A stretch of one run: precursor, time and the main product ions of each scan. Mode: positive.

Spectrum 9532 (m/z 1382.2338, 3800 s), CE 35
1326.3911,"100" 1061.8674,"42" 1364.5869,"25" 1249.5830,"23"

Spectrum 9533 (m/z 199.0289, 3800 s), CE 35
157.9102,"100" 97.0792,"46" 83.0538,"43" 80.9411,"35" 94.9841,"29" 121.0846,"29"
68.9152,"28" 111.0679,"26" 92.9757,"23" 107.0117,"22" 181.1391,"17" 128.1382,"17"
113.9521,"17" 100.0103,"14" 125.1299,"14" 66.8941,"13" 180.1858,"13" 86.0065,"12"
72.0716,"11" 78.9556,"10" 70.9581,"9" 84.0665,"8" 139.0379,"8" 163.1730,"7"
109.0870,"6" 156.1186,"6" 98.0961,"6" 142.0829,"5"

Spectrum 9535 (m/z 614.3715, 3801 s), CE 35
596.6064,"100" 523.6556,"88" 595.6164,"70" 597.4559,"58" 567.9771,"34" 537.4074,"31"
315.3791,"29" 566.9909,"25" 429.2424,"24" 568.7875,"23" 517.2783,"22" 357.0472,"22"
576.9144,"18" 307.7287,"18" 309.1629,"18" 574.6248,"18" 462.9907,"18" 359.1586,"17"
353.1533,"15" 539.4653,"14" 278.7564,"13" 578.2762,"13" 525.3159,"12" 393.2241,"12"
552.4731,"11" 541.4773,"10" 267.2996,"10" 570.2255,"9"

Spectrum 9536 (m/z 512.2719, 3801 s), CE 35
495.2054,"100" 494.2641,"96" 493.5112,"88" 503.2742,"28" 491.4800,"21" 190.8889,"19"
301.2926,"16" 474.0828,"15" 352.3455,"15" 476.4118,"13" 389.3838,"12" 449.0001,"12"
371.3917,"11" 471.0107,"11" 379.7618,"11" 414.0711,"11" 424.3480,"11" 290.2472,"10"
328.2963,"10" 312.3536,"10" 287.0223,"10" 401.4014,"10" 220.8623,"10" 335.1264,"9"
485.5093,"8" 443.8483,"8" 399.4221,"8" 273.9777,"7"

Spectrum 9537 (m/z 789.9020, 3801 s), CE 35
771.5352,"100" 745.1866,"97" 694.2789,"81" 736.3619,"77" 536.1921,"77" 772.3466,"58"
759.1215,"53" 235.2250,"50" 512.1176,"45" 256.8586,"42" 515.3610,"39" 700.3806,"37"
376.9972,"35" 412.2597,"31" 375.2497,"30" 489.3630,"28" 460.3145,"26" 761.1552,"26"
773.6624,"24" 714.9273,"23" 754.7037,"19" 479.3417,"18" 491.3311,"18" 543.8964,"16"
423.3201,"15" 288.2706,"15" 746.7473,"11"

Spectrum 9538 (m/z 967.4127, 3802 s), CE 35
934.6130,"100" 948.9481,"71" 411.7031,"62" 719.1454,"39" 949.7028,"38" 922.7850,"23"
851.5809,"21" 951.6562,"21" 903.5076,"21" 520.2559,"19" 823.4672,"18" 893.0584,"14"
898.8536,"13" 954.3828,"6"

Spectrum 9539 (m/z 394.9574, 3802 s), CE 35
377.3328,"100" 358.3165,"3" 337.1684,"3" 359.1283,"3" 255.0247,"3" 339.0115,"3"
265.1295,"2" 375.7640,"2" 239.0274,"2" 307.2776,"2" 187.1389,"2" 353.6635,"2"
338.1879,"2" 189.1478,"1" 241.2856,"1" 334.6813,"1" 294.1682,"1" 349.3043,"1"
365.2982,"1" 277.2065,"1" 261.1628,"1" 367.2420,"1" 386.0885,"1" 275.0512,"1"
282.0083,"1" 199.1074,"1" 283.3048,"1" 301.2978,"1"

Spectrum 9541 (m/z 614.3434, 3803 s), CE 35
596.4330,"100" 567.8500,"35" 597.3311,"27" 585.8222,"23" 595.4522,"22" 578.8715,"18"
307.2145,"18" 464.3621,"18" 509.5272,"16" 600.5798,"14" 605.4745,"14" 414.2862,"11"
577.6157,"11" 525.3050,"9" 403.3743,"9" 572.6913,"9" 344.9697,"9" 571.6288,"8"
263.2801,"8" 481.4655,"8" 568.7171,"7" 399.6992,"7" 467.3826,"6" 287.0513,"6"
527.1786,"6" 561.3622,"6" 337.8562,"6" 386.9235,"5"

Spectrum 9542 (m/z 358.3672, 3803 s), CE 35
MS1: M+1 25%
340.3439,"100" 274.9760,"3" 322.3803,"2" 106.0414,"2" 102.0319,"1"

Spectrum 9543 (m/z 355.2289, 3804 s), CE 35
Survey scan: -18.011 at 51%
337.3448,"100" 327.3944,"27" 314.0485,"13" 336.2874,"9" 313.2320,"5" 319.2956,"5"
267.0846,"3" 243.2745,"3" 331.3744,"2" 261.1524,"2" 331.9870,"2" 338.2909,"2"
241.2520,"1" 170.9088,"1" 147.0232,"1" 160.9799,"1" 211.1228,"1" 186.9999,"1"
175.1428,"1" 225.1624,"1" 310.9256,"1"

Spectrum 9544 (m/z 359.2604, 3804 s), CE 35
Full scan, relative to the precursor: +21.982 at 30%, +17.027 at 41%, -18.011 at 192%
341.3375,"100" 323.2821,"10" 313.1920,"5" 105.9937,"4" 347.9136,"3" 102.0228,"3"
342.2519,"3" 265.2614,"2" 286.2657,"2" 305.0990,"2" 187.2091,"2" 245.0793,"1"
318.0149,"1" 310.2759,"1" 270.8397,"1" 255.0818,"1" 133.1362,"1"

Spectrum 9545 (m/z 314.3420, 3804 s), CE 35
296.3549,"100" 268.1357,"3" 297.0651,"3" 272.0177,"3" 273.0871,"2" 254.2159,"1"
291.0677,"1" 258.1542,"1"

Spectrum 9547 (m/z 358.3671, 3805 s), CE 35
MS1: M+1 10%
339.7907,"100" 314.3463,"23" 316.8831,"20" 296.3516,"18" 295.1340,"13" 275.0809,"12"
105.9422,"11" 102.0460,"11" 315.1833,"10" 309.1450,"5" 270.2203,"3" 327.3284,"3"
268.2651,"3" 313.3364,"3" 273.9242,"2" 323.2299,"2" 304.0968,"2" 155.0685,"2"
275.8873,"2" 108.9901,"2" 158.9422,"2" 338.1014,"2" 162.1216,"2" 187.1295,"1"
146.0253,"1" 231.1121,"1" 216.1541,"1" 343.3005,"1"

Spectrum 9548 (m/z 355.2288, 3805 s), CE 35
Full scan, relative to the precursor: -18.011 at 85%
337.2886,"100" 313.9271,"17" 319.3466,"6" 331.3880,"5" 243.2722,"5" 309.1662,"4"
297.1933,"4" 267.0459,"3" 255.1291,"2" 334.3171,"2" 301.2691,"1" 295.2749,"1"
137.0411,"1" 189.0486,"1" 230.9530,"1" 312.7233,"1"

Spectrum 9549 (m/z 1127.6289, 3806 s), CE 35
1109.0775,"100" 1091.3635,"99" 1085.4973,"80" 1110.2605,"48"

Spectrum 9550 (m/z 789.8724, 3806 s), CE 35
655.5727,"100" 743.0222,"93" 653.5035,"90" 772.2232,"76" 667.4910,"73" 746.2159,"71"
772.9326,"58" 744.1992,"57" 734.6218,"56" 771.2220,"54" 748.6660,"53" 654.6891,"42"
692.4004,"38" 707.1348,"35" 781.6359,"30" 657.3697,"24" 407.6991,"24" 715.6374,"24"
522.4659,"23" 281.2904,"20" 373.2258,"20" 474.3408,"13" 289.1118,"12" 403.2482,"9"

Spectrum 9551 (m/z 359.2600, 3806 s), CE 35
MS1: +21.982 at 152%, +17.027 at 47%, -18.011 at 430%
340.4099,"100" 341.2970,"73" 296.3101,"8" 314.3740,"6" 323.2764,"6" 106.1060,"5"
313.2791,"3" 251.2905,"2" 102.0285,"1" 331.3882,"1" 327.3638,"1"

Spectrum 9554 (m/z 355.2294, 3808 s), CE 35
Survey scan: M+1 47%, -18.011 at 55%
337.1387,"100" 326.3971,"74" 313.8444,"12" 243.1260,"3" 319.2795,"3" 338.0902,"2"
267.1288,"2" 261.3031,"2" 313.2405,"2" 331.2068,"1" 325.1117,"1"

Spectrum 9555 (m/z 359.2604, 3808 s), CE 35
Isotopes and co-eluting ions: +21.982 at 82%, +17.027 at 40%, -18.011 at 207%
340.3983,"100" 341.3549,"60" 296.3590,"7" 323.2731,"7" 106.1149,"5" 313.2859,"2"
251.1981,"1" 276.1450,"1" 305.3055,"1"

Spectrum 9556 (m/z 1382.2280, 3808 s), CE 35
1338.6305,"100" 1343.7067,"51" 1325.0610,"34" 1126.4515,"31"

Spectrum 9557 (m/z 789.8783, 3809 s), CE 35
772.3160,"100" 771.4025,"61" 607.9642,"36" 707.9797,"33" 764.2413,"32" 761.7405,"30"
729.8464,"27" 753.5261,"24" 482.2772,"22" 706.1924,"21" 774.2474,"20" 457.1941,"19"
750.9748,"19" 369.3069,"18" 356.2028,"16" 725.2514,"16" 619.5683,"16" 498.9326,"15"
425.4299,"14" 655.6167,"14" 780.6766,"12" 616.1610,"12" 740.4760,"12" 288.0108,"10"
427.2716,"9" 745.3220,"9" 600.8805,"8" 752.5082,"7"

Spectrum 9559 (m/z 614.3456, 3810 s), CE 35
595.9284,"100" 596.8558,"44" 587.2331,"14" 433.4958,"13" 279.1437,"12" 586.6008,"10"
567.5654,"10" 463.2381,"9" 597.6462,"9" 287.1556,"9" 553.6763,"9" 381.6697,"9"
484.5189,"8" 573.0588,"8" 537.2789,"7" 539.2198,"7" 505.4779,"7" 568.2410,"7"
531.8359,"7" 556.1989,"7" 375.3705,"6" 509.3094,"6" 351.9122,"5" 359.3102,"5"
609.8273,"5" 501.0555,"5" 449.0714,"5" 203.0141,"5"

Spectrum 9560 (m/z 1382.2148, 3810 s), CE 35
1362.3593,"100" 1317.7078,"28"

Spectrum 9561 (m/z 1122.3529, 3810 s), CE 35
990.2134,"100" 991.2563,"40" 890.0950,"26" 778.2168,"25" 878.1364,"16" 891.1423,"13"
1035.2419,"12" 879.2710,"9" 779.1572,"9" 449.0238,"6" 758.1368,"5" 745.8972,"5"
665.9819,"5" 769.4608,"4" 522.4355,"4" 1066.6587,"4" 790.2542,"4" 1086.2104,"3"
1101.8030,"3" 858.1779,"3" 1041.9807,"2" 1092.5219,"2" 678.3109,"2" 421.2345,"2"
1040.8817,"2" 1090.5702,"1" 533.9434,"1" 554.0159,"1"

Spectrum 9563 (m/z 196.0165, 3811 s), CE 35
155.0090,"100" 138.1385,"68" 184.2259,"27" 177.1046,"14" 139.1165,"12" 134.9865,"9"
178.1524,"8" 124.0283,"7" 152.0040,"6" 89.0506,"6" 133.1471,"6" 110.1030,"4"
167.1356,"3" 150.0859,"3" 81.0612,"3" 179.1274,"2" 125.1458,"2" 168.1109,"2"
158.9642,"2" 112.1112,"1" 170.9831,"1" 162.9138,"1" 181.0891,"1" 173.0891,"1"
97.0241,"1"

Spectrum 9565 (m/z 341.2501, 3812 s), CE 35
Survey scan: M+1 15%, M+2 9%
323.2783,"100" 135.1130,"3" 305.2621,"3" 247.2986,"3" 120.9805,"3" 217.1100,"2"
149.0559,"2" 146.9964,"2" 296.3452,"1" 137.0646,"1" 109.0844,"1" 161.0793,"1"
186.8952,"1" 173.0972,"1" 203.0851,"1" 245.0727,"1" 151.0088,"1" 163.0771,"1"
175.0755,"1" 205.1931,"1" 189.1924,"1"

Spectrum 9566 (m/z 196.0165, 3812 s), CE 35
154.9190,"100" 137.9985,"75" 177.1226,"15" 139.0573,"14" 178.1812,"11" 89.0126,"6"
151.9112,"6" 151.1791,"5" 124.0259,"4" 159.1972,"4" 133.1152,"4" 148.9700,"4"
135.1612,"3" 95.0867,"3" 136.9096,"3" 110.0352,"2" 168.0347,"2" 113.0181,"2"
186.7997,"2" 123.0073,"2" 166.9141,"2" 160.1115,"2" 120.9863,"2" 161.1363,"2"
179.9194,"2" 164.0899,"2" 165.1525,"2" 104.9974,"1"

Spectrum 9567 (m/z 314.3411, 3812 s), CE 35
296.3148,"100" 272.9151,"3" 268.1676,"3" 254.2510,"2" 212.0531,"1" 297.0266,"1"
269.0795,"1"

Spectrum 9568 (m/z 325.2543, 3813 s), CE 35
269.2732,"100" 268.1643,"27" 307.2913,"24" 213.1781,"4" 283.2960,"2" 108.9995,"2"
169.1436,"2" 267.1270,"2" 237.1332,"2" 197.2213,"2" 265.2700,"2" 289.3621,"2"
212.1137,"2" 225.1145,"1" 123.0091,"1" 183.1594,"1" 284.0298,"1" 156.9721,"1"
223.2216,"1" 140.8585,"1" 94.9700,"1" 121.1528,"1" 185.1163,"1" 172.9908,"1"

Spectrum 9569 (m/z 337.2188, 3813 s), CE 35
319.2301,"100" 295.2149,"10" 243.2759,"7" 265.1442,"6" 301.0939,"6" 279.1641,"6"
291.3082,"5" 210.8806,"5" 309.2499,"5" 145.0643,"5" 260.9854,"4" 249.1686,"4"
223.2328,"3" 315.9041,"3" 186.9427,"3" 253.2194,"3" 197.1379,"3" 118.9301,"3"
159.0449,"3" 293.1376,"3" 255.2309,"3" 225.1845,"3" 195.1092,"3" 105.0319,"3"
251.2417,"2" 259.3237,"2" 171.2162,"2" 183.0842,"2"

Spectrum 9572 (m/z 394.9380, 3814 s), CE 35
377.4147,"100" 376.3010,"18" 159.1763,"4" 339.1500,"4" 349.3772,"3" 301.2758,"3"
335.3788,"2" 296.9394,"2" 269.2168,"2" 337.4148,"2" 360.9694,"2" 385.1883,"2"
299.3508,"2" 352.1272,"2" 348.2182,"1" 187.1695,"1" 287.1480,"1" 361.9797,"1"
239.1658,"1" 140.8289,"1" 163.1607,"1" 313.3865,"1" 316.3022,"1" 213.1568,"1"

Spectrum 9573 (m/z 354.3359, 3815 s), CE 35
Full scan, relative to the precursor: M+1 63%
336.2752,"100" 337.3741,"24" 313.1115,"23" 318.2272,"8" 242.2238,"8" 313.9394,"6"
331.1022,"5" 308.3099,"4" 295.8636,"4" 217.2533,"4" 317.2219,"3" 301.2097,"3"
298.2973,"3" 171.0652,"3" 310.3817,"3" 344.9582,"3" 200.1116,"3" 311.3266,"3"
296.7500,"2" 221.8768,"2" 226.9960,"2" 263.1400,"2" 184.9859,"2" 156.9610,"2"
116.0046,"2" 159.0500,"2" 214.1696,"2" 281.9595,"2"

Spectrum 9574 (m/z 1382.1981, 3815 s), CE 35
1320.9106,"100" 1285.6497,"78" 1337.6416,"59" 1364.6450,"16"

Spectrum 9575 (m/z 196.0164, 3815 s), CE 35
154.9462,"100" 138.0654,"79" 178.1456,"14" 177.0946,"10" 139.0110,"10" 151.8953,"7"
186.8927,"6" 165.0509,"6" 135.0459,"5" 151.0524,"5" 110.0213,"4" 107.0747,"4"
172.8160,"3" 153.1158,"3" 167.0630,"3" 89.0770,"3" 112.9662,"2" 109.0076,"2"
133.0242,"2" 162.9707,"2" 121.0275,"2" 168.1298,"2" 125.0422,"2" 175.9399,"2"
108.0903,"2" 149.0809,"2" 94.9448,"1" 80.9820,"1"

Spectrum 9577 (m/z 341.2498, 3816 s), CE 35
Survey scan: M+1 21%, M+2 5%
323.2812,"100" 305.2537,"3" 312.3225,"3" 121.0217,"3" 231.0769,"3" 135.0440,"3"
149.1131,"2" 175.1380,"2" 161.0340,"2" 147.0258,"2" 109.0199,"2" 163.0681,"1"
107.0083,"1" 173.0640,"1" 189.1675,"1" 123.0565,"1" 295.2955,"1" 157.1354,"1"

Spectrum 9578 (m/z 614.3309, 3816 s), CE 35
595.6025,"100" 596.4477,"73" 597.2605,"62" 578.2508,"52" 583.2317,"37" 459.2354,"33"
439.4116,"28" 569.2786,"26" 550.5560,"24" 507.8669,"24" 577.1540,"24" 605.7955,"19"
599.5273,"18" 585.6355,"18" 252.1074,"16" 521.2221,"16" 389.3870,"16" 601.8068,"16"
583.9968,"15" 579.1868,"14" 575.3828,"14" 309.3831,"14" 486.2228,"13" 315.7227,"12"
509.0297,"12" 375.4407,"11" 509.7305,"11" 568.1682,"11"

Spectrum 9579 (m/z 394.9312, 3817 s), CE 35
377.4023,"100" 376.3166,"23" 297.2076,"7" 349.0469,"4" 359.0709,"4" 339.1839,"3"
350.2162,"3" 279.3047,"3" 273.0558,"2" 335.1906,"2" 269.1764,"2" 196.8881,"2"
294.1477,"2" 264.1481,"2" 358.1164,"2" 363.7658,"2" 386.4002,"2" 285.7463,"2"
156.9518,"2" 367.3849,"2" 265.0479,"2" 385.0732,"2" 135.1236,"2" 215.0845,"2"
235.2991,"2" 223.1520,"1" 253.1491,"1" 171.1897,"1"

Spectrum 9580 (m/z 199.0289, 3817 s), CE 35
157.8983,"100" 82.9968,"54" 96.9570,"42" 121.0430,"33" 106.9660,"33" 95.0030,"29"
81.0234,"26" 68.9847,"24" 92.9875,"23" 181.0648,"21" 128.1434,"18" 111.0266,"17"
114.1266,"14" 100.0791,"14" 85.9882,"12" 125.0677,"11" 78.9940,"11" 71.9410,"10"
163.0969,"9" 109.0961,"9" 171.0709,"7" 71.0751,"7" 67.0308,"7" 98.1133,"6"
135.1651,"6" 84.9569,"6" 81.9319,"6" 123.1569,"6"

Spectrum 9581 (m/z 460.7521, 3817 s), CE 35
442.4238,"100" 443.3313,"27" 419.1294,"24" 414.1243,"22" 415.2770,"11" 397.2149,"11"
425.4763,"9" 444.7804,"8" 389.2698,"6" 398.3414,"5" 407.7915,"5" 435.0193,"4"
424.5045,"4" 440.2586,"4" 203.9117,"4" 259.1822,"4" 367.1565,"4" 261.0815,"4"
275.2451,"4" 185.9382,"4" 133.9642,"3" 193.1323,"3" 307.9794,"3" 433.2657,"3"
241.1210,"3" 441.7910,"3" 309.2029,"3" 132.8693,"3"

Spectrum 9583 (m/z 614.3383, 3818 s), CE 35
595.4179,"100" 596.3110,"93" 567.8127,"53" 578.6202,"40" 541.1045,"40" 355.4073,"40"
592.8168,"40" 597.1186,"34" 553.8082,"26" 451.9253,"26" 560.4376,"25" 221.2341,"25"
278.8959,"24" 543.7537,"22" 521.2142,"20" 557.6566,"18" 331.1132,"18" 568.5425,"17"
513.0542,"16" 403.3275,"15" 586.7664,"14" 366.9743,"14" 425.7244,"14" 535.9520,"13"
569.6072,"13" 535.3011,"13" 487.3771,"13" 202.1731,"13"

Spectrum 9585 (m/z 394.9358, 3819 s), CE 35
377.4226,"100" 349.2204,"3" 297.3301,"3" 301.2812,"2" 353.2475,"2" 246.7349,"2"
320.9924,"2" 173.0660,"2" 237.2196,"2" 267.2748,"2" 337.3906,"1" 280.1685,"1"
228.8306,"1" 147.1402,"1" 253.1014,"1" 128.1031,"1" 366.2495,"1" 211.1529,"1"
339.2181,"1" 154.9104,"1" 133.0685,"1" 367.1211,"1" 354.2042,"1"

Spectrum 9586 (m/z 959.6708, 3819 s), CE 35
862.4638,"100" 941.6049,"83" 312.6901,"72" 898.3967,"71" 867.5049,"59" 940.6295,"55"
843.5983,"52" 829.7944,"50" 669.9360,"42" 915.4133,"37" 652.5436,"35" 767.5972,"24"
939.6030,"24" 412.2827,"22"

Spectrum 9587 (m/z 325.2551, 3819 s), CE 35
269.1823,"100" 307.2007,"28" 268.1534,"24" 247.2842,"5" 213.2405,"3" 109.1123,"3"
279.2808,"2" 173.0241,"2" 171.0968,"2" 195.1046,"2" 209.0784,"2" 137.1270,"2"
297.0789,"2" 225.2294,"1" 134.9967,"1" 238.8190,"1" 185.0201,"1" 165.1313,"1"
95.0242,"1" 197.1992,"1" 211.1048,"1" 183.1279,"1" 249.1103,"1" 169.0514,"1"
155.1926,"1"

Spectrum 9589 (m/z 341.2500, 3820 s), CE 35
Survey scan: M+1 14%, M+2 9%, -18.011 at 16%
325.3354,"100" 307.2396,"3" 282.3076,"2"

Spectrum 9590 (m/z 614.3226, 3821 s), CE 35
595.9911,"100" 568.6612,"35" 597.1534,"33" 567.6345,"19" 509.3634,"17" 284.3486,"17"
544.3085,"16" 599.1545,"15" 485.5020,"13" 553.2427,"12" 579.3130,"12" 572.9726,"11"
497.5676,"11" 424.3895,"10" 586.7142,"10" 521.4263,"10" 602.2650,"10" 409.4019,"9"
500.4709,"9" 351.1770,"9" 600.1032,"9" 582.4791,"8" 557.7227,"8" 504.2836,"8"
318.8206,"8" 537.3705,"7" 474.9794,"7" 576.1282,"7"

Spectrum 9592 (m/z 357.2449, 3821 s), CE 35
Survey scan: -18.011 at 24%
339.3154,"100" 321.2975,"8" 314.3054,"4" 316.0318,"3" 263.1870,"2" 315.3574,"2"
283.1335,"2" 297.2624,"2" 160.9429,"1" 286.9357,"1" 175.1000,"1" 303.3750,"1"
173.1471,"1" 118.0719,"1" 163.0582,"1" 312.2773,"1"

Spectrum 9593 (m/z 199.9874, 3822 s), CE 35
158.8672,"100" 182.0681,"4" 83.0775,"2" 98.0242,"1" 80.9960,"1" 69.0765,"1"
171.1494,"1" 93.0732,"1" 72.9662,"1" 157.0361,"1" 94.9667,"1" 97.0580,"1"

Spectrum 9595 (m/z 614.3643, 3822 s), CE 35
596.4556,"100" 597.2503,"58" 595.6439,"55" 568.7598,"50" 567.9860,"30" 578.6602,"19"
307.3776,"19" 583.2454,"19" 606.1325,"17" 381.4363,"16" 221.0550,"13" 554.8367,"13"
518.3091,"12" 468.5441,"12" 558.5450,"11" 264.7976,"10" 254.0501,"10" 509.9234,"9"
463.0061,"8" 486.0797,"8" 489.2435,"7" 350.9057,"7" 299.1690,"7" 542.5207,"7"
346.0761,"7" 571.4343,"7" 331.1946,"7" 555.5732,"6"

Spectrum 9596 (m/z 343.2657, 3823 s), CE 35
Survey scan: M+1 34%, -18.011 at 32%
325.3225,"100" 314.3827,"23" 307.2630,"4" 282.3330,"2" 326.0547,"1" 123.0830,"1"
269.1464,"1"

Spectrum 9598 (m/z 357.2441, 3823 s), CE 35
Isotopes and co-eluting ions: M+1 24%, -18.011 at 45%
339.3401,"100" 321.3567,"9" 314.3817,"6" 245.2534,"6" 328.2749,"4" 316.0032,"3"
263.2739,"3" 320.7463,"2" 315.3123,"1" 335.9578,"1" 149.1340,"1" 186.9548,"1"
251.2621,"1" 123.1461,"1" 311.2662,"1" 269.1534,"1" 132.9918,"1" 201.1593,"1"

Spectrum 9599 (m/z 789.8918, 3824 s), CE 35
772.3059,"100" 511.3448,"48" 756.5838,"42" 675.3073,"38" 727.8932,"36" 731.0165,"27"
462.3148,"25" 632.2205,"20" 282.2931,"18" 770.6890,"15" 683.3840,"13" 762.9613,"13"
743.9280,"10" 625.9370,"9" 788.1586,"9" 475.2264,"9" 573.4823,"9" 681.3514,"7"
395.9342,"7" 717.4042,"5" 351.0871,"5" 263.0289,"4" 373.4216,"4" 626.6833,"3"

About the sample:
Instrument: LTQ-FT (Thermo Fisher Scientific)
This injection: a blank or control run
Project: LC-MS analysis of parsley
